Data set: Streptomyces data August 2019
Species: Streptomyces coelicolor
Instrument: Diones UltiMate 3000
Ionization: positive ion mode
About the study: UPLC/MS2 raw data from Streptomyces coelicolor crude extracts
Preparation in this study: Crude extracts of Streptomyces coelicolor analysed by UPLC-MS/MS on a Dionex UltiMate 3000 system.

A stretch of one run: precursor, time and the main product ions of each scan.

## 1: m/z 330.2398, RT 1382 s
72.901 3
73.981 2
86.097 100
118.878 3
146.118 57
157.134 38
185.128 19
208.888 3
217.155 23
237.911 4
265.896 3

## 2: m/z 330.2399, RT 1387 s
55.055 5
86.097 100
146.118 62
153.812 7
157.134 45
180.786 7
185.129 24
188.781 6
217.155 13

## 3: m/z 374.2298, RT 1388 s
86.097 54
123.885 2
136.850 2
146.118 45
156.102 3
201.124 100
229.118 5

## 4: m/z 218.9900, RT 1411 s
83.953 5
85.964 5
154.942 35
171.122 6
172.953 100
190.964 56

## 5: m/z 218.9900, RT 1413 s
69.969 5
82.038 5
99.948 5
154.942 23
172.953 100
190.964 47

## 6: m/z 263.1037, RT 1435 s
73.063 3
75.909 3
100.046 4
107.938 4
158.060 46
182.224 4
190.051 6
202.050 7
202.086 100
215.221 4
227.083 8
245.092 22
263.103 18

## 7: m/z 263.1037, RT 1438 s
158.060 43
190.051 9
202.050 8
202.086 100
227.081 18
245.092 19
263.103 14

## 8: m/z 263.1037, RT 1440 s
158.060 50
190.050 8
202.050 10
202.086 100
227.082 17
245.092 18
263.102 16

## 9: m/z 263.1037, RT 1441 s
158.060 47
184.077 2
190.051 7
202.051 7
202.086 100
227.081 14
245.092 15
263.103 14

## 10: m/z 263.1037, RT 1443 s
158.060 43
172.040 3
184.076 3
190.050 7
202.050 9
202.086 100
220.063 2
227.082 15
245.092 17
263.102 14

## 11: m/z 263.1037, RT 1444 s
59.890 2
67.990 2
158.060 43
190.050 3
199.113 3
202.051 10
202.086 100
223.932 3
227.082 14
228.864 3
243.911 2
245.092 13
255.920 3
263.103 18

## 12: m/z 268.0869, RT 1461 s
149.900 5
153.118 4
189.159 5
221.905 10
227.060 37
245.070 100
263.081 72

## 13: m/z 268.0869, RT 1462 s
66.053 2
85.881 3
221.906 4
224.760 3
227.059 32
245.070 100
263.080 63

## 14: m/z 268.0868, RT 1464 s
146.102 2
221.906 4
227.059 36
245.070 100
263.080 68

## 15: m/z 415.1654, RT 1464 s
144.011 3
227.060 15
245.070 90
263.080 100
290.706 3
316.322 4
415.162 16

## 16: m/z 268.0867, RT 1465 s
221.906 2
227.059 30
245.070 100
263.080 67

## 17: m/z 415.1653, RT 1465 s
88.876 2
160.812 2
174.013 2
217.186 2
227.060 12
229.902 2
245.070 100
263.080 92
295.307 2
348.980 2
360.995 2
415.165 21

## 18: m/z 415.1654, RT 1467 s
227.059 12
245.070 100
263.080 85
415.165 18

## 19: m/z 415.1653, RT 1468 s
227.058 16
245.070 97
263.080 100
415.164 18

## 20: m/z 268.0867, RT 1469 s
189.044 2
227.059 32
245.070 100
263.080 77

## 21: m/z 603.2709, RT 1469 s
77.108 2
227.060 4
245.070 64
263.080 74
284.070 3
415.165 100
529.104 3

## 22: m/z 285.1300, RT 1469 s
57.950 4
64.983 3
103.908 3
244.036 4
255.311 3
261.042 23
262.045 100
280.056 5
285.131 93

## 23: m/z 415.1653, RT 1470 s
227.059 17
245.070 100
263.080 98
281.092 2
415.166 19

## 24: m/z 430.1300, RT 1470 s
125.097 13
153.091 12
155.987 3
196.018 5
198.034 5
200.013 3
214.030 3
242.023 18
244.040 12
260.035 3
261.042 19
278.046 12
302.044 4
314.044 9
320.055 3
320.107 4
324.274 3
332.054 4
338.117 5
348.102 4
352.097 10
353.105 15
366.112 21
370.107 24
384.124 12
388.117 3
394.108 5
412.119 100

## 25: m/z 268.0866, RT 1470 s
227.059 34
245.070 100
263.080 73

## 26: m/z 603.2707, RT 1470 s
227.060 8
245.070 54
263.080 49
415.164 100

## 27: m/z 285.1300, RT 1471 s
61.975 2
71.086 4
159.838 3
226.023 4
244.033 11
255.032 3
261.042 26
262.045 99
280.053 5
285.131 100

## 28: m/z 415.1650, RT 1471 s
227.059 15
245.070 99
263.080 100
415.164 17

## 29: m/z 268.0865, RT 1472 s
227.059 33
245.070 100
263.080 74

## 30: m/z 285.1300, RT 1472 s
71.087 2
226.024 3
244.033 4
261.043 17
262.045 85
280.055 4
285.131 100

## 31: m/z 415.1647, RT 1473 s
227.059 16
245.070 100
263.080 98
415.165 16

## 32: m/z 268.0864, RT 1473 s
209.049 2
227.059 31
245.070 100
263.081 76

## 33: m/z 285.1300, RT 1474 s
64.941 3
113.989 3
135.001 3
145.022 3
179.165 4
238.138 3
244.035 6
261.042 20
262.045 92
280.056 4
285.130 100

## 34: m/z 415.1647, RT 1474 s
227.058 16
245.070 95
263.080 100
281.090 2
415.165 15

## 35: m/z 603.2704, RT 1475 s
227.060 5
245.070 54
263.080 59
415.164 100

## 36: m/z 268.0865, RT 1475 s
189.044 3
227.059 31
227.080 2
245.070 100
263.080 70

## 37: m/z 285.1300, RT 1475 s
57.071 3
58.073 3
191.986 3
226.024 5
244.036 6
261.042 21
262.045 100
280.056 4
285.131 91

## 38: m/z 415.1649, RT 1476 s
227.059 15
245.070 100
263.080 97
415.165 18

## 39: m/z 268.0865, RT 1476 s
209.049 2
227.059 35
245.070 100
263.080 76

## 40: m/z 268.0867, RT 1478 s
209.048 2
227.059 32
245.070 100
263.080 74

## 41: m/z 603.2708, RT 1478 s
51.055 2
58.929 3
158.126 3
188.241 3
227.060 4
242.250 3
245.070 55
263.080 61
414.119 4
415.164 100
596.991 4

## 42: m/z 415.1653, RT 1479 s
227.058 17
245.070 100
263.080 96
281.092 3
415.165 15

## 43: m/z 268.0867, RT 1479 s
209.047 3
227.059 29
245.070 100
263.080 74

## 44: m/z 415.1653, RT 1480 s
95.884 2
227.060 11
245.070 82
263.080 100
415.165 12

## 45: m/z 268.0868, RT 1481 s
221.906 3
227.059 33
245.070 100
263.080 83

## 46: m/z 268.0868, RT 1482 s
64.937 2
139.947 2
221.906 3
227.059 35
245.070 100
252.158 3
254.133 2
263.081 74

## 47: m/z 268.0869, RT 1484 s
129.880 5
215.119 4
218.944 4
221.905 21
227.060 28
245.070 100
245.093 8
263.080 67

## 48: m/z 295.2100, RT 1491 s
59.050 100
80.875 5
103.076 38
118.079 6
174.922 7
253.881 12

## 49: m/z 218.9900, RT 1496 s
57.035 5
95.034 5
95.056 5
133.925 5
154.942 25
172.953 100
190.964 42
195.967 6

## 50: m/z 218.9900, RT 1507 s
53.004 4
55.896 4
65.979 4
154.942 33
172.953 100
190.964 53

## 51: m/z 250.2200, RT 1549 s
54.969 2
163.903 3
185.929 4
203.939 17
208.946 3
226.955 21
250.217 100
